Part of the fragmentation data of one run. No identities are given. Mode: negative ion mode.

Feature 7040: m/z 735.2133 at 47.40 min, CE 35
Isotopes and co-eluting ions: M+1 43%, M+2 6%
1. [269.152, 188]
2. [431.083, 20]
3. [465.337, 31]
4. [545.235, 268]
5. [563.245, 999]
6. [591.340, 32]
7. [657.206, 37]
8. [675.135, 33]
9. [717.246, 142]

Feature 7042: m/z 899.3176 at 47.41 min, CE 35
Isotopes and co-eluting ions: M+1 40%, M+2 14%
1. [467.155, 20]
2. [534.497, 24]
3. [836.403, 22]
4. [850.249, 61]
5. [854.513, 59]
6. [855.371, 75]
7. [868.245, 64]
8. [880.348, 999]
9. [881.318, 423]

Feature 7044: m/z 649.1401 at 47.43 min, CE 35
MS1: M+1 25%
1. [199.037, 104]
2. [272.068, 270]
3. [319.096, 215]
4. [330.149, 63]
5. [381.299, 84]
6. [417.012, 109]
7. [455.557, 267]
8. [504.858, 242]
9. [523.180, 270]
10. [535.154, 125]
11. [540.375, 398]
12. [546.474, 96]
13. [568.250, 379]
14. [585.947, 313]
15. [587.264, 113]
16. [589.516, 260]
17. [600.612, 75]
18. [605.013, 999]
19. [613.261, 925]
20. [617.506, 63]
21. [630.446, 430]
22. [631.294, 203]

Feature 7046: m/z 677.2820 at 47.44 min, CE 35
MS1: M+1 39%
1. [402.241, 26]
2. [444.426, 31]
3. [488.231, 24]
4. [520.351, 91]
5. [541.319, 25]
6. [585.375, 84]
7. [617.333, 999]
8. [627.436, 77]
9. [644.454, 22]
10. [645.374, 129]
11. [659.298, 435]

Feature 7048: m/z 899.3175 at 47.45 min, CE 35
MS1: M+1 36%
1. [534.356, 57]
2. [850.370, 47]
3. [851.324, 29]
4. [862.336, 34]
5. [868.445, 36]
6. [869.576, 33]
7. [880.355, 999]
8. [881.408, 391]

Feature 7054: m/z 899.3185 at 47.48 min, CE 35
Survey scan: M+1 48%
1. [534.251, 77]
2. [535.255, 22]
3. [551.458, 20]
4. [836.170, 27]
5. [837.384, 32]
6. [850.554, 31]
7. [851.544, 64]
8. [863.435, 69]
9. [868.406, 68]
10. [869.314, 40]
11. [880.360, 837]
12. [881.417, 999]

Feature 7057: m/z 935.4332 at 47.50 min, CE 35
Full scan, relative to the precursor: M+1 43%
1. [467.279, 999]

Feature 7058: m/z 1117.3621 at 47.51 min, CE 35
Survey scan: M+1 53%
1. [489.471, 403]
2. [649.108, 360]
3. [763.763, 864]
4. [847.455, 540]
5. [941.294, 140]
6. [955.219, 767]
7. [1073.745, 999]
8. [1099.617, 663]

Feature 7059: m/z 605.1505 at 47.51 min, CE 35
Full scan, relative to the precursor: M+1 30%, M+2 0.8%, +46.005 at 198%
1. [269.081, 73]
2. [473.312, 21]
3. [545.215, 903]
4. [563.263, 999]

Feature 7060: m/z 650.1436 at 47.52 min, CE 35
1. [315.311, 45]
2. [341.326, 143]
3. [407.486, 36]
4. [417.328, 42]
5. [470.392, 73]
6. [474.518, 36]
7. [485.884, 70]
8. [514.209, 63]
9. [525.357, 39]
10. [546.302, 45]
11. [572.352, 37]
12. [587.529, 132]
13. [588.193, 83]
14. [589.835, 331]
15. [591.542, 85]
16. [602.763, 53]
17. [606.189, 999]
18. [613.141, 93]
19. [613.964, 62]
20. [622.222, 117]
21. [632.199, 517]
22. [632.853, 35]

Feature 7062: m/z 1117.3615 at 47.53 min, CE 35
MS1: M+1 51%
1. [559.375, 327]
2. [569.370, 637]
3. [605.380, 498]
4. [965.209, 999]
5. [1067.294, 273]
6. [1075.581, 142]

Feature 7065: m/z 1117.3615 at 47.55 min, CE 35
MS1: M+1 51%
1. [338.949, 245]
2. [465.549, 211]
3. [480.115, 55]
4. [523.541, 119]
5. [563.323, 98]
6. [617.063, 114]
7. [628.520, 433]
8. [822.804, 253]
9. [909.190, 137]
10. [929.457, 41]
11. [941.743, 999]
12. [980.589, 395]
13. [1030.482, 365]
14. [1074.400, 397]
15. [1100.445, 186]

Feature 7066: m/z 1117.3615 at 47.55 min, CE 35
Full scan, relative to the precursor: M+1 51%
1. [467.517, 204]
2. [545.114, 215]
3. [573.554, 92]
4. [589.448, 79]
5. [605.584, 665]
6. [606.437, 999]
7. [607.443, 177]
8. [641.553, 104]
9. [650.375, 487]
10. [661.344, 245]
11. [781.646, 175]
12. [822.681, 70]
13. [843.690, 445]
14. [901.534, 91]
15. [943.483, 104]
16. [957.588, 85]
17. [973.295, 136]
18. [983.180, 97]
19. [1033.557, 591]
20. [1073.999, 318]
21. [1074.895, 303]
22. [1101.413, 181]

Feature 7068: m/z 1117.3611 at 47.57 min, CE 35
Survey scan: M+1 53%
1. [545.668, 688]
2. [610.986, 384]
3. [673.531, 172]
4. [844.953, 158]
5. [901.455, 78]
6. [941.499, 290]
7. [955.185, 999]
8. [1005.224, 81]
9. [1031.484, 786]
10. [1037.718, 344]
11. [1057.213, 158]

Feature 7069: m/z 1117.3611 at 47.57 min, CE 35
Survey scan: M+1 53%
1. [447.394, 177]
2. [450.012, 145]
3. [605.921, 433]
4. [637.442, 280]
5. [774.337, 999]
6. [942.865, 131]
7. [962.359, 450]
8. [1017.821, 373]
9. [1030.226, 129]
10. [1031.474, 188]
11. [1100.250, 422]

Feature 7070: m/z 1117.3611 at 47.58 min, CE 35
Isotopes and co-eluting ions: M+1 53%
1. [467.453, 136]
2. [468.162, 207]
3. [496.499, 297]
4. [579.669, 487]
5. [605.101, 934]
6. [606.215, 463]
7. [629.049, 124]
8. [649.231, 169]
9. [654.102, 257]
10. [763.179, 457]
11. [843.473, 243]
12. [943.287, 184]
13. [957.346, 133]
14. [969.398, 130]
15. [1014.862, 121]
16. [1018.700, 133]
17. [1033.458, 999]
18. [1057.723, 400]
19. [1069.080, 220]
20. [1074.727, 439]
21. [1083.043, 132]
22. [1101.818, 176]

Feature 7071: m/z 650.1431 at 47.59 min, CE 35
1. [443.963, 87]
2. [470.162, 64]
3. [472.479, 70]
4. [473.415, 50]
5. [485.347, 79]
6. [487.434, 204]
7. [488.327, 318]
8. [500.606, 60]
9. [517.281, 78]
10. [524.274, 56]
11. [525.208, 103]
12. [546.174, 50]
13. [552.594, 62]
14. [572.425, 75]
15. [590.740, 71]
16. [605.319, 852]
17. [606.312, 999]
18. [613.322, 55]
19. [614.355, 146]
20. [631.326, 202]
21. [632.229, 352]
22. [632.926, 57]

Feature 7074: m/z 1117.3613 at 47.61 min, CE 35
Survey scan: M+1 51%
1. [464.996, 720]
2. [486.160, 164]
3. [563.187, 248]
4. [564.494, 811]
5. [608.335, 402]
6. [649.322, 128]
7. [658.037, 732]
8. [692.482, 490]
9. [702.170, 573]
10. [900.487, 999]
11. [913.059, 649]
12. [942.512, 607]
13. [949.236, 335]
14. [1099.842, 646]

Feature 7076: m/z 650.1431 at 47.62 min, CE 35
1. [307.322, 103]
2. [323.264, 219]
3. [395.267, 68]
4. [443.198, 245]
5. [447.211, 118]
6. [469.253, 137]
7. [470.013, 195]
8. [473.533, 112]
9. [479.053, 98]
10. [487.407, 278]
11. [489.470, 149]
12. [564.473, 99]
13. [566.464, 188]
14. [574.676, 72]
15. [587.439, 155]
16. [591.008, 121]
17. [601.447, 208]
18. [605.511, 79]
19. [606.650, 781]
20. [617.487, 126]
21. [631.477, 999]
22. [632.254, 530]

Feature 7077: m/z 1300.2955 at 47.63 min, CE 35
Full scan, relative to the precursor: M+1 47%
1. [1081.323, 999]

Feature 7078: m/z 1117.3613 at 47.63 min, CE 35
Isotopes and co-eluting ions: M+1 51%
1. [449.510, 38]
2. [467.480, 224]
3. [519.272, 38]
4. [522.132, 38]
5. [524.278, 64]
6. [587.594, 50]
7. [605.297, 594]
8. [606.302, 999]
9. [621.602, 42]
10. [648.806, 101]
11. [649.607, 44]
12. [686.995, 29]
13. [693.462, 41]
14. [941.522, 35]
15. [942.622, 30]
16. [943.465, 28]
17. [989.573, 27]
18. [1013.886, 62]
19. [1033.160, 136]
20. [1073.812, 109]
21. [1086.213, 28]
22. [1100.463, 44]

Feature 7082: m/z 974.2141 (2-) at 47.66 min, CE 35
1. [467.341, 999]
2. [468.370, 240]
3. [505.326, 127]
4. [681.403, 35]
5. [769.407, 78]
6. [797.644, 34]
7. [809.200, 36]
8. [811.302, 80]
9. [843.541, 44]
10. [887.748, 65]
11. [925.455, 69]
12. [929.576, 57]
13. [930.455, 48]
14. [955.477, 61]

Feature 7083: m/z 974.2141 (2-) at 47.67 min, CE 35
1. [373.072, 68]
2. [433.528, 122]
3. [457.137, 136]
4. [467.199, 334]
5. [468.382, 697]
6. [533.364, 133]
7. [561.729, 170]
8. [563.450, 317]
9. [605.376, 442]
10. [632.102, 92]
11. [656.337, 76]
12. [702.969, 76]
13. [793.821, 84]
14. [799.528, 143]
15. [811.900, 94]
16. [854.473, 120]
17. [912.294, 129]
18. [930.286, 482]
19. [945.405, 79]
20. [952.054, 89]
21. [1254.526, 122]
22. [1299.067, 999]

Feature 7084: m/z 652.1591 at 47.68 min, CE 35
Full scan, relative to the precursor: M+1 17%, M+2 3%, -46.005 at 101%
1. [299.183, 60]
2. [432.030, 37]
3. [443.069, 29]
4. [475.526, 46]
5. [489.431, 20]
6. [507.444, 92]
7. [513.197, 25]
8. [531.513, 24]
9. [549.819, 69]
10. [552.368, 29]
11. [608.160, 999]
12. [608.796, 25]
13. [614.227, 50]
14. [615.424, 33]
15. [616.580, 32]
16. [619.002, 20]
17. [633.816, 63]

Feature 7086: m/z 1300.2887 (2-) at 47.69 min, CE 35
1. [1123.100, 999]

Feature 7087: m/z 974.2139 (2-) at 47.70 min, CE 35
1. [467.415, 999]
2. [468.372, 95]
3. [505.292, 51]
4. [561.448, 60]
5. [580.146, 58]
6. [587.692, 155]
7. [617.284, 78]
8. [635.628, 163]
9. [658.522, 86]
10. [687.210, 49]
11. [741.017, 61]
12. [794.399, 154]
13. [812.122, 162]
14. [829.497, 136]
15. [843.345, 127]
16. [914.664, 61]
17. [929.402, 274]
18. [930.411, 44]
19. [937.157, 48]
20. [939.605, 161]
21. [955.373, 468]
22. [956.202, 47]

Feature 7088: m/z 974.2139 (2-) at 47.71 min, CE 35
1. [407.061, 45]
2. [467.591, 26]
3. [468.381, 82]
4. [504.430, 117]
5. [560.924, 38]
6. [577.201, 21]
7. [600.714, 30]
8. [605.245, 880]
9. [606.156, 22]
10. [648.642, 159]
11. [666.142, 48]
12. [740.386, 118]
13. [798.135, 51]
14. [870.517, 89]
15. [886.071, 37]
16. [914.544, 21]
17. [926.706, 39]
18. [930.419, 232]
19. [952.557, 105]
20. [956.428, 150]
21. [1254.769, 69]
22. [1298.894, 999]

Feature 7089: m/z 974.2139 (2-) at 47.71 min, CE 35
1. [324.046, 257]
2. [325.424, 283]
3. [507.173, 234]
4. [531.234, 173]
5. [559.374, 252]
6. [605.314, 630]
7. [683.376, 160]
8. [696.175, 500]
9. [733.458, 278]
10. [735.250, 418]
11. [778.972, 154]
12. [798.493, 637]
13. [799.629, 489]
14. [810.396, 750]
15. [811.425, 334]
16. [895.230, 184]
17. [914.756, 583]
18. [930.841, 502]
19. [931.581, 999]
20. [956.651, 179]
21. [957.444, 143]
22. [1299.793, 154]

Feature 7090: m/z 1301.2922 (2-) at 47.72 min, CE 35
1. [605.137, 777]
2. [606.662, 600]
3. [926.194, 999]
4. [1030.305, 262]
5. [1255.528, 944]

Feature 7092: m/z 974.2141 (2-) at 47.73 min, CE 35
1. [467.145, 399]
2. [468.065, 198]
3. [605.528, 567]
4. [631.577, 546]
5. [697.527, 698]
6. [700.605, 196]
7. [701.462, 218]
8. [750.652, 139]
9. [760.369, 288]
10. [793.477, 282]
11. [797.209, 288]
12. [798.725, 999]
13. [811.031, 187]
14. [867.096, 326]
15. [929.516, 156]
16. [955.317, 431]

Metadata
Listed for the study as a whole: Petroselinum crispum, blank sample
Acquired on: LTQ-FT (Thermo Fisher Scientific)
Run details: cultivar: Paramount; tissue: shoot; treatment: cultivation shelf grown; organism: Petroselinum crispum
Study: LC-MS analysis of parsley
